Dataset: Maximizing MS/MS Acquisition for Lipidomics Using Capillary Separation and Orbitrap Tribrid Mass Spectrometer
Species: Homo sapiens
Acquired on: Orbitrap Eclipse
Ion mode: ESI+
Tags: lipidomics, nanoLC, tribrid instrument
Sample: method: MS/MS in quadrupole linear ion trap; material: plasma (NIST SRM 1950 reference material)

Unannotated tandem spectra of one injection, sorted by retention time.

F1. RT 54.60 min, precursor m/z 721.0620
m/e	Height
470.7081	100.0
471.7501	90.9
358.7480	84.3
386.7170	82.6
554.9051	79.4
487.8190	78.2
456.7390	77.8
526.7850	74.0
568.8850	73.0
430.7010	72.0
545.3430	70.7
455.6610	64.6
528.8000	63.8
703.9170	58.5
387.9180	58.5
415.2900	57.2
515.8951	51.4
583.0891	48.2
498.7770	48.0
543.6200	48.0
546.0140	46.9
519.0700	46.6
473.8620	46.2
703.2060	45.7
402.7410	44.2
482.6700	44.2
595.4210	43.9
403.6660	42.8
620.0490	42.4
548.8370	39.7
525.9670	38.8
384.6690	36.1
510.8670	36.1
543.0231	35.9
566.9611	35.3
567.7670	34.8

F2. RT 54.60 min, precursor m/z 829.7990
m/e	Height
570.5720	100.0
184.0161	63.9
523.5410	17.7
770.6590	9.9
85.0530	9.4
793.7420	8.0
95.0770	7.4
552.1960	6.0
102.0660	5.7
770.2790	5.4
272.1041	5.3
624.5070	5.0
568.0600	4.8
614.8871	4.5
87.0130	4.5
340.0030	4.3
83.0210	4.3
254.0510	3.7
524.8810	3.6
277.0871	3.6
510.8600	3.5
206.2510	3.5
109.0150	3.4
646.5990	3.4
636.3090	3.2
266.0090	2.9
184.9210	2.9
811.9690	2.9
343.2490	2.8
726.4000	2.7
88.0820	2.7
202.1460	2.6
571.0730	2.6
787.8910	2.5
569.6780	2.5
97.0100	2.5

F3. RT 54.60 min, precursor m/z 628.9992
m/e	Height
354.6660	100.0
480.7340	27.9
370.8210	24.4
439.1841	23.0
411.9380	17.8
396.7470	15.7
481.0750	14.1
369.8040	12.9
454.3680	12.5
523.0220	12.5
438.6511	12.2
371.2251	10.1
234.2620	9.9
355.7531	9.8
427.8710	7.2
551.4760	6.7
227.8941	6.5
612.6241	6.5
151.0401	6.3
382.8990	6.0
370.2060	5.8
372.1650	5.7
374.6740	5.7
81.0080	5.5
224.1630	5.5
355.2700	5.4
227.0590	5.3
545.1620	4.8
402.6871	4.7
269.0840	4.7
406.7680	4.5
410.6640	4.5
592.7930	4.4
558.5130	4.1
464.8430	4.1
519.8880	3.8

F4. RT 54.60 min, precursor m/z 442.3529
m/e	Height
98.9670	100.0
99.9930	31.2
117.0630	18.2
353.0381	15.1
84.9940	10.5
103.0340	9.8
400.6790	8.6
352.0271	8.0
358.8800	5.7
141.8911	4.9
175.0380	4.2
223.0311	3.8
355.7771	3.5
144.8740	3.2
337.3570	3.0
222.2710	3.0
356.9120	3.0
172.1651	2.9
198.9761	2.7
96.0720	2.7
152.0670	2.5
218.2431	2.3
372.4231	2.3
200.1480	2.2
233.9930	2.2
424.2860	2.1

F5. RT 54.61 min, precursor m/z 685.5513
m/e	Height
570.5811	100.0
430.1331	36.5
359.8840	31.8
358.9710	27.3
225.0700	24.6
356.1740	19.7
570.9860	18.7
239.1260	15.6
429.4510	7.7
476.1230	7.6
412.4391	7.2
299.9050	7.1
183.9910	7.0
354.9770	6.6
639.8680	6.1
268.7930	6.0
416.0870	5.2
173.0251	5.0
467.1390	4.4
285.7900	4.3
166.9580	4.3
102.0410	4.2
299.1710	4.2
286.0910	4.1
74.0250	4.1
300.2360	3.8
90.9980	3.7
254.1110	3.7
81.0190	3.6
524.2281	3.6
240.0210	3.6
103.0961	3.3
607.9200	3.3
232.1100	3.3
511.7500	3.3
223.0060	3.2

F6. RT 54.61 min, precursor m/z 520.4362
m/e	Height
102.1140	100.0
376.9030	9.1
104.1231	8.6
230.1290	8.4
503.7060	7.1
183.9820	7.0
395.2180	7.0
212.0291	6.4
300.8590	6.3
158.8570	6.3
223.0760	6.3
513.2420	5.2
301.2310	4.6
299.0260	4.5
467.3650	4.3
95.1250	4.2
477.4700	4.1
163.2030	4.1
93.0200	3.8
399.0231	3.8
406.1210	3.7
270.9590	3.7
395.7271	3.7
184.9430	3.5
384.3780	3.5
323.2420	3.5
142.9460	3.4
405.1420	3.2
120.9500	3.2
417.2210	3.2
264.2020	3.1
282.9920	2.9
284.7730	2.8
239.1370	2.7
285.1980	2.7
233.7400	2.6

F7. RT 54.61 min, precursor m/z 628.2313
m/e	Height
241.0551	100.0
297.0161	70.2
299.1190	60.3
353.7271	57.9
223.1480	50.3
226.9651	49.4
221.9790	46.6
102.0500	44.6
225.9110	43.7
395.8260	40.9
225.2250	38.9
239.9951	36.2
494.9731	35.7
295.9901	35.3
133.0780	34.0
372.2660	33.9
168.9900	33.8
95.1091	32.6
301.0930	32.2
368.9380	30.8
166.9670	30.7
243.1740	30.5
301.9660	26.8
239.0820	26.5
359.1470	25.5
221.0140	24.6
383.2131	21.9
228.9550	19.7
286.7330	18.9
394.6660	18.7
180.0040	17.5
479.8850	17.4
410.9521	17.3
101.1131	17.0
149.0960	16.4
525.9431	16.3

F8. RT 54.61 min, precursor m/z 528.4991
m/e	Height
104.1360	100.0
184.0320	99.0
88.1061	22.8
86.0391	15.2
379.1571	13.3
85.0530	10.9
403.3670	9.7
511.2560	9.4
257.9980	7.3
511.6060	6.4
403.7490	5.7
473.2480	5.6
71.0440	5.2
284.3181	5.1
59.9700	5.0
136.0510	4.9
413.8320	4.7
359.7000	4.7
123.0570	4.5
277.1320	4.0
404.1240	3.5
450.9990	3.5
261.2360	3.4
491.1920	3.3
137.1771	3.3
181.8720	3.2
452.1810	3.2
431.1440	3.2
312.2470	3.1
441.4460	3.0
96.9870	2.8
374.8801	2.7
203.0291	2.7
446.8840	2.6
373.4570	2.6
264.1001	2.5

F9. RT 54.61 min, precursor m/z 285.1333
m/e	Height
144.0891	100.0
142.0360	95.3
98.9810	79.7
268.9390	79.1
57.0091	71.4
88.0641	69.7
143.0360	55.4
54.9560	33.1
62.8841	31.5
69.0111	26.6
270.9181	25.1
243.1131	21.2
81.0050	19.5
161.0590	19.3
222.9650	18.8
137.0490	16.6
85.0850	16.0
125.0120	15.8
70.9940	15.1
89.0430	15.0
97.0800	14.9
172.9870	14.3
266.9951	14.1
147.0481	13.8
187.0771	13.8
117.0330	13.5
183.0120	13.1
95.1040	12.5
109.0510	12.0
225.0851	11.6
151.0751	11.2
83.1120	11.0
227.1610	10.6
120.9490	9.2
163.0521	9.1
168.9870	8.7

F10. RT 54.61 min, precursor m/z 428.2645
m/e	Height
203.0381	100.0
204.0681	58.8
139.1040	28.1
185.0511	24.4
70.9700	19.2
186.1051	15.1
140.1241	13.9
56.9991	13.6
121.1301	11.0
74.0991	5.0
97.0731	4.9
122.0631	4.8
71.9970	4.0
149.0031	3.1
57.9820	2.7
102.1350	2.6
167.1260	2.5
157.1650	2.2

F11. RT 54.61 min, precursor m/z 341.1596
m/e	Height
73.0561	100.0
91.0810	75.5
99.0660	67.6
74.1030	39.4
326.0021	31.4
56.9991	29.7
100.0020	29.6
91.9990	21.9
71.0170	21.9
54.8920	11.2
83.1040	9.4
102.0950	8.7
85.0820	7.0
279.8220	5.9
152.8700	5.6
278.2971	5.3
135.0140	5.0
120.9930	4.9
95.0760	4.8
325.2500	4.5
326.8980	4.3
257.9390	4.3
72.0381	4.0
110.0431	4.0
175.9791	3.9
97.1030	3.8
68.9780	3.7
222.1930	3.5
75.9510	3.4
123.0541	3.4
282.2950	3.2
167.1140	3.1
259.9830	3.0
109.0561	3.0
88.0790	2.9
61.9260	2.9

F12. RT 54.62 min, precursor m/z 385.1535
m/e	Height
227.0571	100.0
225.0320	54.2
241.0680	42.4
301.0750	40.6
358.7310	39.8
226.0020	32.4
223.1270	29.4
167.0750	25.8
149.0450	25.2
239.0280	25.0
73.0260	20.6
221.1670	18.0
299.1010	17.4
297.0600	16.5
91.0790	16.1
298.1761	15.1
74.0640	14.2
229.0610	13.7
168.9880	10.2
93.0340	8.1
222.1720	7.2
299.8961	6.7
228.0270	6.5
295.1310	6.4
151.0151	6.4
163.0801	5.4
315.1870	5.2
239.9491	5.1
301.9011	4.5
143.0580	4.4
300.3260	4.4
167.8780	4.3
246.2800	4.2
369.2100	3.8
99.0001	3.8
249.0400	3.2

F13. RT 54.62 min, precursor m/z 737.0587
m/e	Height
552.9711	100.0
102.0571	40.1
525.8970	33.7
426.8411	33.3
584.9570	32.8
468.8580	30.8
384.7941	30.6
510.8570	25.1
469.3571	16.8
74.0530	15.0
483.8330	14.4
557.7820	13.5
441.7330	13.4
658.9600	13.1
619.6611	12.2
538.0021	11.6
400.7330	11.5
511.2070	11.4
442.8990	10.3
413.9020	6.0
540.1800	5.7
399.9650	5.6
512.8160	5.5
525.1750	5.5
385.7511	5.4
631.4771	5.2
103.1090	5.2
695.1691	5.0
440.8820	4.9
639.2490	4.4
566.7450	4.3
467.6880	4.3
469.8871	4.1
396.6930	3.9
526.9781	3.9
621.8840	3.7

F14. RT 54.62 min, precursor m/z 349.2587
m/e	Height
147.0311	100.0
56.9761	25.5
228.9230	25.0
88.0771	24.8
149.0270	14.9
213.1061	13.6
98.9161	11.8
119.0021	10.6
70.9840	8.7
123.0480	8.5
69.0490	7.6
289.3391	6.7
332.0221	6.5
306.8760	5.7
59.0021	5.7
331.0081	5.5
73.9841	5.2
244.9481	5.2
83.0120	5.1
97.0130	5.0
234.9711	4.9
109.0690	4.9
303.0150	4.7
225.1561	4.6
288.8620	4.4
120.9940	4.0
89.0340	4.0
165.1011	4.0
211.1680	3.9
137.0470	3.7
274.8640	3.7
100.0991	3.6
65.0380	3.3
307.2420	3.2
270.9850	3.1
255.8380	3.0

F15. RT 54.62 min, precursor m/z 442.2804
m/e	Height
88.0600	100.0
99.0561	31.8
58.9790	31.2
100.1380	23.6
353.0050	19.1
59.9520	17.7
117.0900	12.8
335.1930	8.1
73.9690	7.7
352.2080	7.4
101.0980	7.1
424.3800	6.9
229.2070	6.3
181.9330	5.9
185.0420	4.4
394.6650	4.3
301.1770	4.1
360.2271	3.3
141.8790	3.3
227.1520	3.3
175.1520	3.3
84.9550	3.2
56.9920	3.1
356.6831	3.1
397.4261	2.9
260.7430	2.8
220.9840	2.7
234.0121	2.7
226.1711	2.6
269.1830	2.5
218.0780	2.5
147.0050	2.5
103.0000	2.5
400.7330	2.5
236.9940	2.4
323.9450	2.4

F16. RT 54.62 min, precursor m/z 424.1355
m/e	Height
99.1200	100.0
353.7570	39.8
88.0940	12.9
354.1490	10.4
56.9340	10.2
351.9370	9.3
382.1930	8.1
88.9680	7.2
102.0700	7.0
406.2360	7.0
239.1171	6.7
133.0720	5.2
312.0421	5.2
84.9930	4.8
58.9370	4.6
356.3851	4.0
225.0480	3.8
338.2901	3.6
259.1190	3.6
355.7070	3.4
372.1500	3.3
322.1050	3.2
342.1940	3.1
176.9091	3.0
407.3120	3.0
297.6811	3.0
123.1110	2.9
76.0600	2.9
367.7020	2.7
343.1591	2.6
334.8570	2.6
368.0550	2.6
283.8780	2.4
364.9950	2.4
285.9850	2.3
359.9700	2.2

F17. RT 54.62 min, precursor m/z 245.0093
m/e	Height
118.9790	100.0
84.0590	79.9
161.0611	73.9
145.0391	71.7
83.0330	70.0
217.0150	46.3
133.0950	43.2
163.0331	41.6
95.0540	36.6
55.9360	36.3
93.0500	34.2
143.0340	31.1
171.0410	28.2
72.9311	26.1
185.0650	25.5
56.9210	25.4
81.0880	22.8
115.1361	22.7
120.9880	19.9
123.0050	19.9
149.0540	19.7
107.0730	18.6
183.1970	18.2
175.1141	17.9
188.9211	17.8
86.0910	17.6
147.0221	17.4
109.1290	17.3
203.1030	17.2
157.0920	14.3
218.9610	14.2
140.8390	13.9
199.9390	13.7
199.0540	13.4
186.9500	13.3
230.1180	13.0

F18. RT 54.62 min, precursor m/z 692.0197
m/e	Height
550.0211	100.0
507.8751	60.2
522.9390	45.1
466.0441	39.4
554.8660	26.0
582.1661	25.4
424.0290	22.9
438.9260	17.5
581.8220	16.7
550.9230	13.8
634.4841	10.8
469.7610	9.8
368.6580	9.7
522.5610	9.2
437.9951	9.0
550.6060	8.7
453.7021	8.6
506.9880	8.0
393.4371	7.7
585.8181	7.6
470.8701	7.5
468.8101	7.4
401.8781	7.0
356.8020	6.6
512.0970	6.3
587.1061	6.2
481.0050	6.2
354.0050	6.1
512.8561	6.0
511.6250	5.9
399.9301	5.9
549.1920	5.7
517.2111	5.7
396.4491	5.7
436.9600	5.5
395.7230	5.4

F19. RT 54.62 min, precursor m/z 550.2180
m/e	Height
384.7680	100.0
426.8430	64.7
468.8940	37.3
356.7200	33.0
510.9850	17.3
239.0500	5.4
241.0251	5.1
221.0750	4.8
240.0450	4.2
383.8920	3.9
223.1940	3.8
222.0851	3.0
295.9571	2.5
225.1001	2.2

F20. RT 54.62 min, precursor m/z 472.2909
m/e	Height
88.0440	100.0
102.0760	80.9
231.1810	31.9
159.0531	13.7
74.1030	11.3
58.9680	9.4
113.1150	8.9
285.1980	8.2
202.9421	7.2
110.9640	6.3
371.7711	5.6
298.1671	5.5
232.2380	5.1
363.3320	4.9
358.2040	4.9
444.3890	4.6
247.1900	4.5
414.2771	4.2
370.2680	4.2
114.9780	4.1
198.1441	4.0
179.0350	3.6
245.8361	3.5
264.1060	3.5
397.0750	3.4
417.8051	3.3
180.9020	3.2
412.2970	3.1
105.9990	3.1
426.0261	2.9
395.3551	2.9
70.9661	2.9
142.0790	2.9
230.2350	2.8
322.9970	2.8
167.0780	2.8

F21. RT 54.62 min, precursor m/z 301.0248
m/e	Height
255.0710	100.0
283.0650	64.3
113.0680	50.2
211.0460	40.9
99.0780	40.0
213.1761	33.0
218.8791	29.7
201.1121	28.3
167.1431	28.2
259.0960	25.4
133.0350	25.1
111.1011	24.9
83.0430	24.6
68.9120	21.4
95.0860	21.2
58.0051	19.2
131.0190	18.1
84.9630	17.5
236.8751	17.1
241.0490	16.5
273.1280	15.4
195.8930	14.0
108.9990	13.8
285.0921	13.6
184.9811	13.3
54.9020	13.1
215.8630	13.1
213.8001	12.7
81.0220	12.5
176.9931	12.1
137.0540	12.0
246.8970	12.0
86.1100	11.9
256.9930	11.4
159.2030	11.0
143.1761	10.8

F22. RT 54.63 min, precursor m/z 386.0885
m/e	Height
357.8120	100.0
226.0161	47.6
224.9971	44.0
240.1010	27.8
299.9830	18.7
222.0161	17.2
90.9840	16.8
149.0560	16.7
239.0771	15.6
221.1300	15.5
74.0181	15.0
167.0181	13.0
72.9830	11.1
228.0830	9.3
296.2180	8.6
168.0100	8.1
299.1240	7.3
99.0880	6.9
314.1440	6.6
150.0211	5.7
227.0950	5.6
244.9320	4.9
91.9940	4.4
100.1031	4.3
88.0690	3.9
327.2131	3.9
263.0570	3.8
359.7390	2.8
102.1320	2.8
218.9321	2.7
281.9380	2.6
284.2380	2.2
277.2180	2.0

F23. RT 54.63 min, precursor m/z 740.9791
m/e	Height
184.0920	100.0
409.7120	78.0
535.8331	76.6
618.0450	54.0
508.9701	52.2
617.7321	52.0
493.7740	49.8
466.9931	32.1
495.5230	29.4
681.2160	26.6
74.1060	26.6
536.2030	26.4
567.5060	25.4
723.0851	24.0
523.2690	22.7
690.0770	22.1
102.0650	21.1
425.0450	21.1
700.6810	19.8
699.1970	17.7
466.4930	17.3
251.8341	17.0
589.0630	16.4
397.7890	15.9
388.0020	15.6
202.2180	15.0
618.4320	14.8
361.2110	14.7
439.1390	14.6
656.6110	14.5
423.9671	14.0
547.0850	14.0
540.6241	13.7
556.9700	12.1
401.4831	12.1
404.3400	11.7

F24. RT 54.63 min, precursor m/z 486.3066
m/e	Height
60.0181	100.0
88.0450	39.1
59.0170	31.2
102.0360	22.5
103.0661	4.0
434.3170	2.6
404.2700	2.4
184.1890	2.3
468.3650	2.2

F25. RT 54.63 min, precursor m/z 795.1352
m/e	Height
551.9880	100.0
552.9830	87.8
583.9080	79.4
184.1710	75.4
103.1390	32.8
467.9401	32.1
387.8271	27.6
524.8260	27.4
122.9270	27.2
526.0330	24.8
588.1100	24.6
555.9991	23.3
400.6700	22.9
440.5080	21.4
584.9400	20.5
426.8730	20.3
510.7540	20.3
413.0460	19.8
509.7450	18.9
355.8161	18.0
88.0410	17.2
496.7671	16.7
424.8461	16.3
549.5930	16.2
758.9480	16.1
85.0360	15.4
593.9601	15.0
510.1920	14.7
551.1250	14.5
185.9760	14.1
330.1750	13.7
185.0591	13.6
95.0220	12.8
469.0750	12.5
399.8900	12.4
356.9481	12.1

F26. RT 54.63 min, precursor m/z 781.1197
m/e	Height
88.0631	100.0
551.9661	91.9
509.8280	36.9
524.7861	21.4
584.1010	20.6
482.7110	18.2
557.0380	17.8
184.0690	17.6
467.8111	10.6
525.2310	9.8
583.7490	9.5
383.6880	9.5
550.9080	9.3
89.0050	9.1
587.8820	8.9
598.5590	8.8
598.2090	8.2
588.2950	7.5
592.3260	7.4
102.0880	7.4
456.9101	7.3
720.9840	6.1
591.4501	6.1
651.9880	6.0
398.9070	5.7
547.7980	5.6
426.7321	5.4
355.7110	4.8
539.2420	4.6
528.8391	4.5
465.2800	4.5
482.0001	4.4
718.3800	4.3
661.0170	4.2
546.9660	4.1
424.7330	4.0

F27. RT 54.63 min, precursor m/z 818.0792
m/e	Height
553.0260	100.0
384.7510	65.7
426.7610	41.5
184.1060	32.5
525.9650	31.7
441.7211	26.1
483.7350	26.0
400.7251	25.6
584.7001	23.9
569.0530	19.3
679.0771	18.8
425.7631	18.8
585.0720	18.4
511.0760	18.3
443.1400	17.1
356.8020	16.7
524.6581	16.6
468.7331	15.4
359.1901	15.2
557.9970	15.0
526.8251	14.5
740.1690	13.2
510.6600	12.2
496.1331	12.0
457.1710	12.0
633.9011	11.8
477.6570	11.4
521.9860	11.2
537.0970	10.7
185.1540	10.6
459.7810	10.4
299.1060	10.2
527.2750	10.1
757.8120	10.1
538.0551	9.7
469.1320	9.4

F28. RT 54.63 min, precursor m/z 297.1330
m/e	Height
227.0231	100.0
225.0810	34.0
73.0090	28.2
90.9750	24.0
226.0460	18.6
229.0240	14.9
57.0010	13.8
281.0470	13.5
81.0820	12.3
283.0410	11.7
97.0800	8.1
85.0331	7.9
83.0690	7.3
71.0050	6.6
75.0230	6.1
69.0360	6.1
93.0260	5.9
95.0710	5.5
111.0970	4.9
74.0440	4.1
139.0961	3.6
91.9920	3.5
266.8940	3.5
132.9030	3.2
213.1501	3.1
86.9940	3.1
109.0781	2.9
279.1251	2.8
58.9630	2.7
163.0500	2.6
134.9040	2.5
79.0270	2.4
195.0430	2.4
199.1841	2.4
149.1130	2.1
219.1430	2.1

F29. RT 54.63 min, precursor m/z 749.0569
m/e	Height
88.0760	100.0
102.1380	12.9
619.9001	12.6
488.9431	10.9
538.0350	8.1
598.3420	4.9
626.1380	4.8
685.6091	4.7
403.7840	4.7
576.7770	4.3
509.8751	3.9
444.8570	3.7
548.8500	3.7
512.8160	3.4
426.4100	3.2
628.5300	3.2
357.7480	3.2
493.5601	3.1
394.9380	3.1
579.6820	2.8
403.0500	2.7
551.8540	2.7
224.1771	2.5
465.7751	2.5
515.0240	2.5
670.8431	2.4
441.0740	2.4
512.0620	2.2
452.8260	2.2
167.0441	2.2
436.7790	2.1
540.5810	2.1
469.0260	2.1
458.6780	2.0
607.0780	2.0

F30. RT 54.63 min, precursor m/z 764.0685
m/e	Height
102.1420	100.0
88.0800	46.1
620.8760	21.9
496.8180	13.2
538.7750	8.5
525.9810	6.2
621.5861	6.0
645.9920	5.8
103.9331	5.1
89.0250	5.0
511.8680	3.6
623.3380	3.5
466.7300	3.4
103.0751	3.3
357.0290	3.2
553.4861	3.2
400.4610	3.1
384.9540	3.0
478.8570	3.0
427.8910	2.9
498.4390	2.9
648.1650	2.8
552.7730	2.6
625.8160	2.6
131.0911	2.5
660.1840	2.5
480.1350	2.4
558.7781	2.4
443.4221	2.3
227.1980	2.2
699.0780	2.2
498.9190	2.2
622.8090	2.2
566.8491	2.2
483.6880	2.2
551.3770	2.1

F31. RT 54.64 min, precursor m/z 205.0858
m/e	Height
150.0430	100.0
121.8901	70.5
177.9950	52.4
148.9990	39.1
160.1460	36.0
188.0600	35.0
121.0611	30.3
87.9391	23.3
169.9061	22.0
114.9211	20.5
164.8471	18.2
119.0091	18.2
57.0170	16.5
159.8270	15.7
70.9760	15.4
133.1391	14.8
94.0750	14.1
160.9810	13.9
142.9091	13.8
102.0751	13.5
163.9771	13.4
128.9330	12.4
116.8851	11.4
58.0190	10.1
107.9701	9.8
146.1200	9.5
96.9381	8.9
132.1280	8.2
68.9200	8.0
83.9020	7.7
93.0610	7.6
150.8760	7.4
113.0431	7.3
111.0700	6.9
123.0700	6.8
137.9531	6.5

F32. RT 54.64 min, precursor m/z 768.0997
m/e	Height
184.0271	100.0
552.8491	97.6
510.7690	63.0
74.0080	52.9
585.1470	32.7
88.1001	31.0
553.3110	29.5
627.5130	28.4
588.7961	22.6
525.7700	22.2
426.9760	21.0
184.9050	19.9
598.0430	19.0
101.9290	17.8
551.6740	16.8
584.4011	15.5
385.3060	15.4
494.2660	15.4
515.1560	15.2
398.7740	15.1
483.0191	13.4
396.8480	13.4
526.2870	13.2
436.8300	13.1
385.6851	13.0
439.9510	12.6
409.8260	12.6
400.9820	12.3
573.1850	11.5
629.9581	11.5
558.4930	10.3
599.4000	9.9
708.2670	9.2
722.2200	8.8
202.1651	8.7
561.1340	8.5

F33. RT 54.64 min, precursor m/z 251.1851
m/e	Height
59.0140	100.0
235.1431	91.3
102.0920	71.5
196.1830	50.8
234.0760	45.4
56.9430	44.1
149.8760	24.6
223.9250	24.6
149.0581	21.7
139.9180	18.8
192.1910	18.6
191.1520	18.2
60.0130	17.4
100.9861	16.2
121.1021	14.8
234.7930	13.7
210.0830	10.8
163.1501	10.4
175.0630	8.9
163.9390	8.1
178.0360	8.0
151.9571	7.6
106.0700	7.2
147.0241	7.0
220.1670	6.7
58.0010	6.4
177.1640	6.1
68.9021	6.0
81.0120	5.9
204.1250	5.8
142.0771	5.7
96.0920	5.7
131.0121	5.6
206.9560	5.5
95.0370	5.4
54.9200	5.2

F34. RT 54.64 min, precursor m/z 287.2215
m/e	Height
99.0171	100.0
68.9781	64.0
111.0900	63.3
54.9741	26.0
269.1530	24.7
271.0831	20.0
259.2580	18.6
109.0830	18.1
241.0461	15.0
56.9410	14.1
66.9010	14.1
71.0311	13.7
133.1121	13.5
224.9461	13.2
107.0510	12.8
134.9581	12.4
124.9390	11.5
160.9220	11.1
73.0630	11.0
118.8660	10.6
163.0741	9.7
231.0621	9.3
204.9970	8.9
217.0540	8.7
157.0330	8.7
96.9710	8.5
174.9590	8.5
215.1031	7.8
223.0910	7.8
133.8440	7.4
185.0880	7.1
159.1161	7.0
186.9761	6.9
208.7641	6.7
147.1150	6.5
213.2330	6.2

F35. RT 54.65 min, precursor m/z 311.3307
m/e	Height
239.0181	100.0
221.1100	78.0
225.0030	38.9
73.0820	18.6
91.0340	17.1
57.0181	7.3
226.8910	4.1
69.0320	3.8
101.1210	3.3
83.0981	3.3
227.2820	3.2
71.0500	2.2

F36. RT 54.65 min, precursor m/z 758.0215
m/e	Height
184.0520	100.0
298.9680	84.2
358.9940	29.4
415.0020	26.0
384.8361	17.4
552.9030	16.2
468.7231	14.3
356.7821	12.3
167.0350	12.0
149.0050	11.9
280.9870	11.6
225.0880	10.3
221.0840	9.8
429.0191	9.6
355.2820	9.4
354.9011	8.9
239.1030	8.7
426.6840	6.9
429.3801	6.7
510.8801	5.8
427.0710	5.8
484.7090	5.3
400.7421	5.3
341.0771	5.1
503.4330	4.8
483.9530	4.8
441.7450	4.6
585.1170	4.5
525.8840	4.3
698.1630	4.2
90.9510	3.9
526.7150	3.8
485.1870	3.8
474.9151	3.4
523.7080	3.3
399.6801	3.2

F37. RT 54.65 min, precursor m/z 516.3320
m/e	Height
102.1010	100.0
239.0600	44.1
224.9360	31.7
499.5350	19.4
102.9680	19.0
220.9321	15.2
355.0891	12.4
72.9990	7.4
238.2231	7.3
298.9631	6.8
227.2170	6.4
284.8230	6.2
335.3260	6.0
358.6920	5.7
450.3240	5.6
193.0910	5.6
449.3951	5.6
91.0200	5.5
120.0730	5.5
328.2151	5.5
123.1590	4.6
337.3511	4.6
481.8311	4.4
327.3790	4.1
416.4700	3.9
118.8550	3.6
318.2020	3.5
80.9900	3.5
369.3320	3.4
295.2490	3.4
146.9641	3.4
84.0670	3.3
134.9610	3.0
210.8400	2.8
411.9451	2.8
114.8640	2.7

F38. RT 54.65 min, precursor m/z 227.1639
m/e	Height
54.9631	100.0
83.0130	42.7
72.9790	18.5
69.0350	3.4
100.1340	3.2
121.0840	2.9
208.9980	2.6
57.0020	2.5
107.0260	2.2
95.0590	2.1

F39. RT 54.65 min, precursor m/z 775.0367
m/e	Height
509.8600	100.0
541.8680	73.4
425.8860	68.5
577.9351	67.4
513.7980	64.0
715.0790	61.7
467.8850	57.5
605.0430	50.2
591.0211	37.6
384.0401	33.6
440.7660	32.6
424.7661	28.0
315.2791	23.9
563.8340	23.5
525.8690	21.8
314.2381	18.9
514.8340	18.0
398.6500	16.1
482.7520	15.3
536.9030	14.6
355.7120	14.5
609.8860	13.3
483.0980	13.0
102.1420	11.9
552.0510	11.7
483.8020	11.5
541.0560	11.4
524.9920	11.3
508.8800	10.9
494.7440	10.4
562.9501	10.4
577.0930	9.0
584.1260	8.9
535.8200	8.4
183.8471	8.3
301.0760	7.8

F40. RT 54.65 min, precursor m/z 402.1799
m/e	Height
99.0540	100.0
296.0740	52.0
226.0030	48.0
225.0081	43.9
240.0250	37.6
100.0521	32.2
222.1210	24.9
300.0340	23.3
221.0710	20.2
314.1481	19.2
239.0360	14.0
166.9380	12.2
149.0160	11.0
295.0560	11.0
171.1380	10.2
228.0441	8.0
129.0711	6.9
149.9701	6.7
168.1300	6.3
72.9080	6.3
299.0981	6.0
184.9861	5.8
91.0800	5.3
281.9830	4.3
139.0101	3.9
226.9401	3.8
270.1260	3.1
370.0030	2.8
280.8630	2.7
74.0070	2.6
56.9521	2.5
280.1741	2.5
313.0161	2.5
361.1971	2.3
224.0760	2.2
